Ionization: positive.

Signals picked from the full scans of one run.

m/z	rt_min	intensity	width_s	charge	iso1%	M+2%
433.082	4.56	2.2e3	3	-	-	-
434.093	4.56	6.8e2	3	1	19	-
415.081	4.56	1.1e2	2	-	-	-
609.143	4.57	3.5e2	3	1	29	13
346.201	4.57	1.2e2	3	-	-	-
579.134	4.58	1.8e2	4	-	-	-
347.151	4.63	1.6e2	2	-	-	-
163.134	4.63	6.8e1	3	-	-	-
577.120	4.63	7.2e1	15	1	31	-
741.129	4.65	1.2e2	4	-	-	-
757.141	4.65	1.0e2	3	-	-	-
311.120	4.65	8.7e1	2	-	-	-
757.152	4.66	1.1e2	6	-	-	-
593.113	4.66	1.1e2	3	-	-	-
447.084	4.69	3.8e3	2	-	-	-
429.094	4.69	9.4e2	4	1	29	7
915.160	4.69	2.5e2	4	1	49	25
947.093	4.69	1.4e2	4	1	43	-
946.095	4.69	1.4e2	3	-	-	-
1392.161	4.69	1.2e2	3	1	97	-
449.101	4.70	5.2e2	3	1	25	-
327.075	4.70	9.9e1	3	-	-	-
469.085	4.70	9.8e1	5	1	33	-
463.091	4.72	2.3e3	3	1	30	-
639.148	4.73	2.2e2	4	-	-	-
669.124	4.74	2.0e2	3	-	-	-
271.055	4.75	1.9e2	5	1	20	-
655.143	4.75	1.0e2	4	1	43	-
433.092	4.75	7.8e1	3	-	-	-
577.116	4.79	1.0e2	6	1	43	-
801.162	4.84	2.2e3	3	1	42	14
477.101	4.85	3.5e3	4	1	37	-
459.102	4.85	4.1e2	3	-	-	-
1293.242	4.85	2.4e2	3	1	70	29
975.175	4.85	1.6e2	3	1	56	-
741.147	4.85	2.7e3	4	1	39	12
969.186	4.85	4.6e2	3	1	45	-
1234.235	4.85	1.6e2	3	-	-	-
991.167	4.85	1.4e2	3	1	49	-
331.049	4.86	3.5e3	3	-	-	-
494.097	4.86	2.2e3	3	-	-	-
332.065	4.86	1.5e3	3	-	-	-
333.079	4.86	4.0e2	4	-	-	-
1233.217	4.86	2.4e2	4	-	-	-
985.178	4.86	1.8e2	4	1	50	-
330.059	4.86	1.1e2	6	-	-	-
495.111	4.87	7.2e2	4	-	-	-
332.741	4.87	6.7e1	4	-	-	-
1263.233	4.88	5.4e2	3	1	70	32
773.460	4.88	6.7e1	3	-	-	-
771.154	4.89	7.0e3	4	1	35	12
774.164	4.89	2.0e2	3	-	-	-
824.064	4.90	7.7e1	4	-	-	-
825.066	4.90	7.1e1	4	-	-	-
360.213	4.91	1.2e2	3	-	-	-
347.063	4.91	6.9e1	3	-	-	-
301.058	4.92	7.2e2	3	1	20	-
463.097	4.92	5.3e2	3	1	27	-
579.126	4.96	7.2e1	4	-	-	-
355.102	4.96	7.8e1	3	-	-	-
182.188	4.97	6.9e1	5	-	-	-
595.128	5.01	8.6e1	10	-	-	-
639.147	5.03	7.4e2	3	1	34	-
569.275	5.03	1.1e2	4	2	65	-
609.141	5.06	3.7e2	3	-	-	-
577.118	5.09	7.5e2	4	1	30	9
347.061	5.09	1.7e2	3	-	-	-
509.098	5.09	1.3e2	3	1	38	-
145.052	5.10	7.2e1	3	-	-	-
447.161	5.11	4.0e2	3	-	-	-
442.204	5.11	2.1e2	4	-	-	-
307.091	5.11	2.1e2	3	-	-	-
425.181	5.11	1.1e2	3	-	-	-
127.043	5.11	9.4e1	3	-	-	-
479.093	5.11	7.8e1	3	-	-	-
741.147	5.12	9.7e2	3	1	41	-
569.149	5.13	1.4e2	3	-	-	-
801.162	5.14	1.0e2	4	-	-	-
771.157	5.16	5.3e2	4	1	39	15
639.146	5.17	7.5e1	3	-	-	-
503.165	5.20	1.6e2	3	-	-	-
520.159	5.20	7.9e1	3	-	-	-
507.178	5.20	6.8e1	3	-	-	-
875.158	5.24	9.3e1	4	-	-	-
741.133	5.24	8.8e1	4	-	-	-
493.096	5.29	3.0e3	3	1	31	-
985.182	5.29	2.9e2	3	1	48	-
495.116	5.29	2.8e2	4	-	-	-
689.158	5.31	3.0e2	4	1	30	-
463.098	5.32	4.4e2	3	1	24	-
653.124	5.37	1.5e2	3	1	36	-
494.106	5.50	9.7e1	6	-	-	-
493.105	5.51	3.7e2	4	1	26	-
689.156	5.53	6.1e2	3	1	40	10
719.169	5.53	9.2e1	2	1	49	-
659.155	5.64	1.1e2	3	-	-	-
689.159	5.71	4.9e2	4	1	38	-
586.230	5.71	7.4e1	3	-	-	-
591.190	5.71	6.7e1	3	-	-	-
515.218	5.72	8.8e1	3	-	-	-
